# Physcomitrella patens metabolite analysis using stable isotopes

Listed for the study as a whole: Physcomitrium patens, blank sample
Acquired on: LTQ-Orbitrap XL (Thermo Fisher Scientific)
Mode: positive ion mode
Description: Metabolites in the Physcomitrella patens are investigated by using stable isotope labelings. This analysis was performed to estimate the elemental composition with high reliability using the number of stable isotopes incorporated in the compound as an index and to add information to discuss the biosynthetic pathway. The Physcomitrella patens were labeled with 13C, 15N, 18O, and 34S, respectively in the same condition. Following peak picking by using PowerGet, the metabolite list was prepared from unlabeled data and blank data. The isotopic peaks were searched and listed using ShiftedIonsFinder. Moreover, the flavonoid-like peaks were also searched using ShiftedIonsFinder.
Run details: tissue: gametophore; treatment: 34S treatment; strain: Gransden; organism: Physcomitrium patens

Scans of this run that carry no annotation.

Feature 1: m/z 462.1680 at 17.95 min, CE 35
147.053 / 10000
281.758 / 457
444.163 / 1683

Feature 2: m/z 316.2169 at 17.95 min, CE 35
159.036 / 502
176.084 / 1229
184.209 / 308
216.134 / 10000
260.183 / 417

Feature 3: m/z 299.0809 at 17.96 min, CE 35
163.102 / 10000
280.977 / 453

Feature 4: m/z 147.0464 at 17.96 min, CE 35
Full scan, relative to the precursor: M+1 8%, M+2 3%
119.012 / 10000
128.995 / 370
130.065 / 478

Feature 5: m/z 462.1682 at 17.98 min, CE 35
147.069 / 10000
148.109 / 318
281.873 / 1271
282.732 / 8398
283.794 / 357
379.671 / 230
442.168 / 978
443.278 / 504
444.281 / 954
445.233 / 248
453.456 / 201

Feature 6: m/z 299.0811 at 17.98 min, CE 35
163.024 / 10000
281.020 / 494

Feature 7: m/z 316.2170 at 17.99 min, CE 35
159.092 / 403
176.085 / 1190
216.146 / 10000
260.189 / 454

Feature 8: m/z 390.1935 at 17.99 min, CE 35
244.236 / 208
248.964 / 438
261.114 / 10000
372.137 / 665

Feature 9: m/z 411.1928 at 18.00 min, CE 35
125.119 / 1486
127.150 / 972
145.101 / 6245
163.031 / 8555
231.162 / 653
249.126 / 948
331.151 / 1918
349.139 / 1018
356.992 / 743
375.132 / 4487
392.427 / 1660
393.060 / 10000
402.096 / 876

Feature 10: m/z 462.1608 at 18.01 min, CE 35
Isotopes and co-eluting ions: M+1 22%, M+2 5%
147.070 / 10000
148.116 / 443
281.900 / 1213
282.724 / 8188
283.868 / 286
442.306 / 648
443.223 / 278
444.193 / 443

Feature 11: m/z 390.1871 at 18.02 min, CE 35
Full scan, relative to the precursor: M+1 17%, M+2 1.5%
132.126 / 676
244.170 / 205
249.088 / 266
261.165 / 10000
372.110 / 591

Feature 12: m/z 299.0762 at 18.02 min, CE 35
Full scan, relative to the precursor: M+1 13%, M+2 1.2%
163.042 / 10000
280.992 / 627

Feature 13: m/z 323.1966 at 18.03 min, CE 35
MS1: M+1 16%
114.083 / 10000

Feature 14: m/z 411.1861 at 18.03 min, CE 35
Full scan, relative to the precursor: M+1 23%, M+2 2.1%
125.106 / 1042
127.073 / 862
145.098 / 6201
163.056 / 7886
231.042 / 425
249.014 / 959
331.196 / 2040
349.236 / 770
357.018 / 767
374.964 / 4980
392.970 / 10000
402.195 / 577

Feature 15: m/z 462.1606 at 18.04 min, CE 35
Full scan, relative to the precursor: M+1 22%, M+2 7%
147.042 / 10000
148.146 / 438
281.251 / 279
281.967 / 1038
282.732 / 8696
283.857 / 353
442.200 / 581
443.244 / 323
444.254 / 269
451.471 / 233

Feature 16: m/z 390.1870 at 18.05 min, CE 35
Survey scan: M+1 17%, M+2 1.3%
132.094 / 678
244.174 / 270
261.093 / 10000
372.123 / 594

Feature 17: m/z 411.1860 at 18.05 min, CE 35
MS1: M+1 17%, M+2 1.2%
125.041 / 1525
127.126 / 1031
145.052 / 6611
163.077 / 8955
231.002 / 515
249.162 / 1244
331.183 / 2208
339.194 / 211
349.106 / 854
357.086 / 764
375.098 / 5273
392.393 / 1376
393.024 / 10000
402.219 / 440

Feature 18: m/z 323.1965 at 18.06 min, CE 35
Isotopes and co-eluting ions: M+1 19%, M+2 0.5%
114.095 / 10000

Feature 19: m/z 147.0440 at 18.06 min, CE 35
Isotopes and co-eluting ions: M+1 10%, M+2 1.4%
91.019 / 214
119.056 / 10000
129.007 / 356
129.987 / 419

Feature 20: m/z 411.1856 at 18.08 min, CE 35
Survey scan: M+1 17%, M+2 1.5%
125.050 / 1193
127.129 / 1116
145.046 / 6948
163.065 / 10000
231.022 / 628
249.083 / 2581
331.157 / 2394
349.028 / 1132
353.314 / 261
357.147 / 466
374.948 / 5581
392.476 / 3425
393.095 / 8945
394.085 / 723

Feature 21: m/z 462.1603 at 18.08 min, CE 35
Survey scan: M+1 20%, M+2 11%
147.045 / 10000
282.071 / 1892
282.747 / 7227
443.292 / 241
444.194 / 626

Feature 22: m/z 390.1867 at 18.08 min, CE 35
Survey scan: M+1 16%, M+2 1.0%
132.101 / 651
244.227 / 218
248.917 / 206
261.118 / 10000
372.076 / 735

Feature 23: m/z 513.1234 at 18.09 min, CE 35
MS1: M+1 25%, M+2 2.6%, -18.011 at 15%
147.128 / 437
231.131 / 345
265.084 / 10000
377.185 / 238
395.030 / 571
495.091 / 541

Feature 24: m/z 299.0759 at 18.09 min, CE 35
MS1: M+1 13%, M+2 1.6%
163.044 / 10000
281.069 / 516

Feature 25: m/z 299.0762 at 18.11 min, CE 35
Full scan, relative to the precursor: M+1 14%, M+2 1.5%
163.053 / 10000
281.050 / 350

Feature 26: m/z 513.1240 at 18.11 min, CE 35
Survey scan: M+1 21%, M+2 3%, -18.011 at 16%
147.028 / 480
231.195 / 237
265.104 / 10000
377.161 / 228
395.037 / 411
495.155 / 482

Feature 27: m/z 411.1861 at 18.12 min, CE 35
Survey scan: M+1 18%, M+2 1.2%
125.099 / 1318
127.165 / 923
145.054 / 5122
163.054 / 7344
249.062 / 1348
331.120 / 1930
349.288 / 648
357.113 / 559
366.162 / 428
374.442 / 636
375.143 / 3708
392.451 / 2053
393.070 / 10000
401.989 / 771

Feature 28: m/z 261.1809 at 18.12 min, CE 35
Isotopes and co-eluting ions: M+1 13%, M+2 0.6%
102.035 / 10000
132.064 / 674
205.113 / 320
217.170 / 210
243.169 / 7603

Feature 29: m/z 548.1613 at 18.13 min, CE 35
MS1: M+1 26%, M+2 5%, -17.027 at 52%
265.203 / 651
282.813 / 718
377.084 / 2622
395.047 / 10000
459.021 / 725
477.087 / 354
494.211 / 312
494.922 / 2455
512.420 / 2032
513.062 / 7798
529.194 / 216
530.178 / 831
530.781 / 1072

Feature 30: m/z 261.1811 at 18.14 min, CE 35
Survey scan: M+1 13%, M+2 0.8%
102.079 / 10000
103.108 / 563
132.154 / 500
205.175 / 463
242.174 / 1478
243.211 / 6826
244.219 / 1328

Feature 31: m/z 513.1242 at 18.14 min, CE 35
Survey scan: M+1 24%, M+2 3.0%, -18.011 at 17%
147.107 / 444
231.103 / 300
265.118 / 10000
377.143 / 208
394.989 / 433
494.585 / 217
495.209 / 373

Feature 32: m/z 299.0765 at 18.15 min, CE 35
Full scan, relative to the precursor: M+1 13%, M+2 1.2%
163.070 / 10000
281.115 / 502

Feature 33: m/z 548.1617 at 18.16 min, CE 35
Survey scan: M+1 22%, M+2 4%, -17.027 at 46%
230.932 / 215
265.126 / 776
282.910 / 873
377.131 / 3181
395.239 / 9805
458.929 / 1168
477.007 / 437
494.241 / 401
495.072 / 2864
511.803 / 538
512.917 / 10000
529.395 / 426
530.597 / 2012
538.481 / 211

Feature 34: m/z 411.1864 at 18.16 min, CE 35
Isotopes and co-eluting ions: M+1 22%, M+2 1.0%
127.024 / 543
145.101 / 4299
163.120 / 6313
248.997 / 1019
322.234 / 777
331.225 / 2145
349.060 / 984
357.099 / 536
366.194 / 496
375.018 / 3828
392.396 / 1774
393.007 / 10000
394.083 / 318
401.918 / 934

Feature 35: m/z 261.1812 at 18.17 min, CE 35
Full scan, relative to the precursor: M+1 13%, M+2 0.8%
102.059 / 10000
103.054 / 659
132.055 / 491
205.226 / 254
217.254 / 226
242.230 / 1368
243.224 / 6743
244.168 / 1212
247.139 / 213
252.241 / 250

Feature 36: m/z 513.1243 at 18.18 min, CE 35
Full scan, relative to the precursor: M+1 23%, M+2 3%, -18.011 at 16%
147.071 / 497
230.955 / 311
265.130 / 10000
377.062 / 267
394.935 / 506
495.078 / 554

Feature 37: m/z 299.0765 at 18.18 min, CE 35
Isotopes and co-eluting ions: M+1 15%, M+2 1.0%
163.014 / 10000
281.076 / 554

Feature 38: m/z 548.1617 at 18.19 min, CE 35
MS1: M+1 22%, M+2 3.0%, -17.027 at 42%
265.137 / 858
282.201 / 224
282.859 / 676
377.070 / 2532
395.071 / 10000
458.901 / 709
477.182 / 249
494.286 / 643
495.013 / 2222
511.488 / 273
512.353 / 1694
513.037 / 8682
530.593 / 2208

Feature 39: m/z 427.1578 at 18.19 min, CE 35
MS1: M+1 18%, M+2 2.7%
150.179 / 286
282.201 / 253
295.264 / 10000

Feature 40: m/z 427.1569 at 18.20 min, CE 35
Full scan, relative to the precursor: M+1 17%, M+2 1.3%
150.138 / 224
282.153 / 245
295.158 / 10000
296.092 / 729

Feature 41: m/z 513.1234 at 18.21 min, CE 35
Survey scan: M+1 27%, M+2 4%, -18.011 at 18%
147.055 / 486
231.070 / 372
265.073 / 10000
377.160 / 229
395.025 / 562
476.998 / 235
495.185 / 537

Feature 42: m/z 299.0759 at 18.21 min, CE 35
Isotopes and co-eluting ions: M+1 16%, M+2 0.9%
163.053 / 10000
281.096 / 504

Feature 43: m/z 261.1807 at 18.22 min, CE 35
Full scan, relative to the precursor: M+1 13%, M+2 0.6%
86.077 / 273
102.064 / 10000
132.053 / 863
215.201 / 225
217.202 / 279
243.238 / 8438
244.158 / 323
252.067 / 222

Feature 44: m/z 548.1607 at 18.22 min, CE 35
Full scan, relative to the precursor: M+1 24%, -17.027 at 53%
265.168 / 740
282.847 / 695
377.072 / 2197
395.053 / 9458
458.966 / 563
477.060 / 314
494.200 / 220
494.997 / 2224
512.937 / 10000
529.454 / 346
530.595 / 2373

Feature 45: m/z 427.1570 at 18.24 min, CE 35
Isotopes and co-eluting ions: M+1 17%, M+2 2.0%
150.137 / 272
282.106 / 222
295.137 / 10000
296.160 / 656

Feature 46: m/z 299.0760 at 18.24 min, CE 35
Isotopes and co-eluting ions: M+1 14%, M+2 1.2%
163.083 / 10000
281.074 / 398

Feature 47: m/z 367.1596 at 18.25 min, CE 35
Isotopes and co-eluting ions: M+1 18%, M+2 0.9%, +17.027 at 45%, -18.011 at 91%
136.985 / 1027
204.957 / 296
231.203 / 479
248.974 / 334
312.268 / 289
313.130 / 206
321.210 / 201
330.394 / 726
331.032 / 1329
348.356 / 3176
349.084 / 10000
357.830 / 1626

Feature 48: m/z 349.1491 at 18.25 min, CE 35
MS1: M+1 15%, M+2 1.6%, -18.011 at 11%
127.087 / 362
144.056 / 1646
145.111 / 726
187.078 / 380
205.134 / 453
209.067 / 228
231.068 / 5679
287.116 / 638
312.227 / 216
312.971 / 1450
331.020 / 10000
340.311 / 246

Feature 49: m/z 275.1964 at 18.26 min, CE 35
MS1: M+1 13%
84.950 / 305
86.026 / 276
100.053 / 10000
102.084 / 227
170.150 / 1599
229.281 / 2109
231.235 / 1647

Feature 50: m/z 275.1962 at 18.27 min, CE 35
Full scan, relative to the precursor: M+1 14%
85.049 / 370
86.117 / 330
100.012 / 10000
101.071 / 645
102.061 / 262
170.084 / 1542
229.218 / 1934
231.240 / 1127
232.137 / 238

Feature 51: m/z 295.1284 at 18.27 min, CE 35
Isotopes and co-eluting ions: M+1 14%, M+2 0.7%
120.054 / 1919
166.073 / 10000
277.105 / 232
278.118 / 816

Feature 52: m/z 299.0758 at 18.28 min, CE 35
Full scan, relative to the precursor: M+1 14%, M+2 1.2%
163.086 / 10000
281.046 / 450

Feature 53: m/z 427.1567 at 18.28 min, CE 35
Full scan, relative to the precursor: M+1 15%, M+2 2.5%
150.072 / 297
282.165 / 255
295.121 / 10000

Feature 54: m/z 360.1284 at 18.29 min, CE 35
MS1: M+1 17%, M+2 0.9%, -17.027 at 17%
163.016 / 5688
180.226 / 695
181.077 / 10000
197.995 / 779
324.982 / 1124
342.268 / 285

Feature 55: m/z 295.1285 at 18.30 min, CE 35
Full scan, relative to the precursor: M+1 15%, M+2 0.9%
120.088 / 2233
166.075 / 10000
167.102 / 834
277.257 / 229
278.155 / 707

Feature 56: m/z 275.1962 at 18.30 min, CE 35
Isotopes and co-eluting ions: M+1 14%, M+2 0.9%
85.112 / 325
86.056 / 305
100.039 / 10000
102.104 / 221
170.078 / 1575
229.235 / 1981
231.136 / 1575

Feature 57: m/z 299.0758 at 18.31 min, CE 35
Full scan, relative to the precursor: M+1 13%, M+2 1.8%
163.068 / 10000
281.038 / 517

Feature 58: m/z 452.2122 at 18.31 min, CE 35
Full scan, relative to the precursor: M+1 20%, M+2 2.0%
290.140 / 10000
416.143 / 303
434.162 / 2472
443.110 / 644

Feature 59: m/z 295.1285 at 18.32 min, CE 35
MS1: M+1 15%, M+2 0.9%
120.038 / 1266
121.057 / 1665
166.072 / 5186
167.057 / 10000
278.090 / 351
279.142 / 1044

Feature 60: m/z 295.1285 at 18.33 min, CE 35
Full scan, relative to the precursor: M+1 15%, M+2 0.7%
120.019 / 2357
166.049 / 10000
167.037 / 851
278.121 / 849

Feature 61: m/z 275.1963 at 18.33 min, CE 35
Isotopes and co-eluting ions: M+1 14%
85.061 / 234
86.070 / 370
100.016 / 10000
102.114 / 252
170.195 / 1418
229.218 / 1902
231.252 / 1614

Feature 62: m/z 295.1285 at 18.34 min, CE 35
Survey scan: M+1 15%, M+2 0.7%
120.070 / 1388
121.092 / 1792
166.089 / 5767
167.069 / 10000
233.106 / 211
278.156 / 414
279.145 / 1208

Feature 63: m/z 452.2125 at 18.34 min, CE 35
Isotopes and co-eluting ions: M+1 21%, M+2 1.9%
290.139 / 10000
416.221 / 276
434.168 / 2627
443.047 / 642

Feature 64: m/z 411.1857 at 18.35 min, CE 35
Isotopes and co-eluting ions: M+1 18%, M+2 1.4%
125.082 / 579
127.130 / 654
145.153 / 5244
163.050 / 2610
231.220 / 341
249.008 / 939
322.223 / 755
331.106 / 1146
349.298 / 321
356.962 / 801
374.270 / 419
374.961 / 3574
392.964 / 10000
402.295 / 205

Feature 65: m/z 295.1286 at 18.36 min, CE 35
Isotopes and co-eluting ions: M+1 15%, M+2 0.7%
120.016 / 2316
121.145 / 316
166.076 / 10000
167.193 / 991
278.180 / 905

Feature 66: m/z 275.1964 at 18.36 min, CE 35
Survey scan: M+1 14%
84.958 / 348
86.111 / 330
100.015 / 10000
102.120 / 248
170.023 / 1703
229.231 / 1954
231.190 / 1698

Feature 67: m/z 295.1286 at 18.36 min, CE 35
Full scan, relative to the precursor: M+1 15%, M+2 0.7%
120.059 / 1453
121.077 / 1703
166.061 / 5527
167.065 / 10000
278.117 / 303
279.258 / 1316

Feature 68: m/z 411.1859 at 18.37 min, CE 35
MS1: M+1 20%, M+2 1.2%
125.141 / 557
127.166 / 494
145.077 / 7612
163.125 / 2834
231.083 / 399
248.970 / 612
322.251 / 387
331.173 / 1322
349.106 / 496
356.946 / 744
374.920 / 4165
392.383 / 1772
392.985 / 10000
401.990 / 263

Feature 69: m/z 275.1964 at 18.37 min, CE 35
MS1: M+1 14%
84.982 / 359
86.030 / 760
100.061 / 10000
101.073 / 5737
102.097 / 316
170.093 / 792
171.181 / 1719
229.111 / 261
230.201 / 3276
232.245 / 2297

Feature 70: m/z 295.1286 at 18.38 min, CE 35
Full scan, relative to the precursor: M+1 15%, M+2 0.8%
120.078 / 2269
121.050 / 212
166.106 / 10000
167.101 / 820
277.263 / 200
278.130 / 743

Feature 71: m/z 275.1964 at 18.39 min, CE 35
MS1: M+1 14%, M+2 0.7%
84.976 / 293
100.061 / 10000
102.113 / 224
170.111 / 1476
229.217 / 1968
231.262 / 1696

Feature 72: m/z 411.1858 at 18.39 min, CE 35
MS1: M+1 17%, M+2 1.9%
125.127 / 611
127.134 / 491
145.075 / 7832
163.121 / 2571
231.125 / 285
248.925 / 537
331.100 / 1288
349.126 / 505
356.989 / 477
374.445 / 403
375.085 / 3250
392.381 / 1909
393.103 / 10000

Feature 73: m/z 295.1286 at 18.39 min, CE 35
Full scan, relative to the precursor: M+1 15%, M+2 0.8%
120.083 / 1388
121.076 / 1759
166.082 / 5601
167.064 / 10000
278.066 / 256
279.151 / 1206

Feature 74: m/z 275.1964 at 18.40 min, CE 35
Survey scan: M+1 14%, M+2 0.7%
86.091 / 387
100.066 / 10000
102.042 / 214
170.051 / 881
171.178 / 2147
186.226 / 239
229.257 / 370
230.224 / 3032
231.169 / 377
232.283 / 2070

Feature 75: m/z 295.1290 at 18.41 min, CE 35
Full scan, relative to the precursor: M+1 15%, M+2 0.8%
120.073 / 2200
166.068 / 10000
167.180 / 898
278.160 / 774

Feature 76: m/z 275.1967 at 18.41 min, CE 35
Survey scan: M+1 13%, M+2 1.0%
84.953 / 349
86.096 / 307
100.032 / 10000
102.133 / 345
170.124 / 1713
229.205 / 1997
231.198 / 1616

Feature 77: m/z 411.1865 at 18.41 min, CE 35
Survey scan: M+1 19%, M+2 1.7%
127.157 / 467
145.160 / 7280
163.114 / 2300
231.090 / 253
249.070 / 367
331.130 / 1185
349.120 / 441
357.057 / 555
374.871 / 3560
392.352 / 1188
393.028 / 10000

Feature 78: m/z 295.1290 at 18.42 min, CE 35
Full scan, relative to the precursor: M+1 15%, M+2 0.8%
120.055 / 1342
121.109 / 1637
166.068 / 5718
167.093 / 10000
278.103 / 343
279.232 / 1183

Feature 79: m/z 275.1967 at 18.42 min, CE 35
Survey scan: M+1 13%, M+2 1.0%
85.044 / 339
86.091 / 607
100.088 / 10000
101.062 / 6021
102.076 / 305
132.137 / 204
170.178 / 929
171.179 / 1692
229.187 / 355
230.196 / 3430
232.193 / 2152

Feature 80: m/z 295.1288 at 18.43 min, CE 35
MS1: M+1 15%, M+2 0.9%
120.053 / 2191
121.107 / 204
166.042 / 10000
167.162 / 867
278.140 / 747

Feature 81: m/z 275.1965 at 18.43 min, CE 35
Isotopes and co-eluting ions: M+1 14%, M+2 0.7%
84.958 / 440
86.040 / 310
100.026 / 10000
170.085 / 1863
229.290 / 2054
231.183 / 1573

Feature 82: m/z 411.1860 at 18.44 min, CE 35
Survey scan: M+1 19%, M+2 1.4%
127.125 / 500
145.056 / 8291
163.150 / 2957
213.195 / 211
231.017 / 260
249.021 / 389
331.129 / 1393
349.103 / 396
356.922 / 488
374.344 / 433
374.982 / 3254
392.370 / 1665
393.018 / 10000

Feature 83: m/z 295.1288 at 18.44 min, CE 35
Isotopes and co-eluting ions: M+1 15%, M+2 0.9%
120.095 / 1543
121.053 / 1838
166.074 / 5757
167.032 / 10000
240.125 / 247
278.070 / 406
279.217 / 1213

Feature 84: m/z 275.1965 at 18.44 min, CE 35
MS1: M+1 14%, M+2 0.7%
84.998 / 216
86.071 / 536
100.048 / 10000
101.024 / 6108
102.104 / 309
170.113 / 729
171.187 / 1476
186.199 / 387
229.157 / 363
230.223 / 3359
232.241 / 1881
258.092 / 324

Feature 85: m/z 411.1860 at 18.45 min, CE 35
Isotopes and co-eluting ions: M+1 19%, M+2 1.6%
125.061 / 614
127.017 / 497
145.119 / 8403
163.023 / 2913
231.038 / 295
249.036 / 422
331.178 / 1299
349.013 / 305
356.918 / 709
374.208 / 539
374.971 / 3474
392.365 / 1260
393.008 / 10000

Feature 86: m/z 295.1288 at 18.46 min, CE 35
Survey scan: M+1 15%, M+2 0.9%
120.045 / 1967
166.085 / 10000
278.216 / 705

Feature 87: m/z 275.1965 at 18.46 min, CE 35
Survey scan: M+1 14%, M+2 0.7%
85.015 / 318
86.123 / 386
100.018 / 10000
102.063 / 275
170.104 / 1290
229.195 / 1796

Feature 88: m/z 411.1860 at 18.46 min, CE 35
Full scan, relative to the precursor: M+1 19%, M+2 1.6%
145.116 / 2173
146.145 / 3040
163.072 / 1066
164.168 / 1017
265.029 / 813
331.126 / 542
353.338 / 521
358.085 / 414
368.254 / 357
375.368 / 590
376.035 / 2561
394.011 / 10000
395.286 / 356
402.787 / 2125

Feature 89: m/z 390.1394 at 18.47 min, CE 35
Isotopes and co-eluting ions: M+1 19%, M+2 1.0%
149.078 / 3860
173.169 / 1317
189.089 / 7026
191.105 / 10000
215.053 / 2903
233.089 / 9692
248.054 / 2053
261.132 / 1641
266.026 / 2097
301.026 / 4319
318.349 / 1396
319.066 / 6279
336.935 / 9258
354.857 / 4275

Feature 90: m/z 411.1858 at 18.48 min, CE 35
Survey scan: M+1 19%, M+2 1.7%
125.168 / 735
127.079 / 429
145.118 / 9160
163.022 / 3167
231.071 / 231
249.111 / 479
331.155 / 1383
349.077 / 467
357.163 / 396
374.336 / 576
375.082 / 4121
392.424 / 2252
393.045 / 10000

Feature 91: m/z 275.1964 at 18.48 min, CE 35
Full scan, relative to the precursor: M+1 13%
84.996 / 286
100.049 / 10000
102.073 / 227
170.128 / 1638
231.256 / 1824
